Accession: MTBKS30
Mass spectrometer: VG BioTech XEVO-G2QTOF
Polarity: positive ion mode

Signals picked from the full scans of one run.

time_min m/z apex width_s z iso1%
0.78 413.926 4.9e2 1 - -
0.78 203.965 3.4e2 1 - -
0.78 287.967 2.9e2 1 - -
0.78 129.139 2.9e2 2 - -
0.79 436.852 5.7e2 1 - -
0.79 434.852 6.9e2 1 - -
0.79 519.812 6.9e2 1 - -
0.79 218.985 3.6e2 0 - -
0.79 602.769 6.1e2 1 - -
0.79 266.923 3.3e2 1 - -
0.79 521.803 4.1e2 1 - -
0.79 489.788 5.6e2 1 - -
0.79 406.843 4.9e2 1 - -
0.79 405.831 4.6e2 1 - -
0.79 492.785 3.5e2 1 - -
0.80 304.889 4.8e2 2 - -
0.80 474.817 4.5e2 1 - -
0.80 688.737 3.1e2 1 - -
0.80 686.711 2.9e2 0 - -
0.80 602.751 2.8e2 1 - -
0.80 740.678 6.9e2 1 1 39
0.80 472.814 5.6e2 1 - -
0.80 526.753 5.1e2 0 - -
0.80 826.634 3.3e2 1 - -
0.80 658.705 4.3e2 1 - -
0.80 740.655 3.9e2 1 - -
0.80 658.729 6.7e2 1 - -
0.80 656.739 3.8e2 1 - -
0.80 610.727 3.7e2 0 - -
0.80 910.605 3.6e2 1 - -
0.80 908.609 3.0e2 1 - -
0.81 543.713 2.8e2 1 - -
0.81 794.643 4.8e2 1 - -
0.81 444.792 4.2e2 2 - -
0.81 1082.487 3.4e2 1 - -
0.81 742.671 3.3e2 1 - -
0.81 879.572 2.8e2 1 - -
0.81 882.580 4.2e2 1 - -
0.81 1130.443 3.8e2 1 - -
0.81 376.799 3.6e2 1 - -
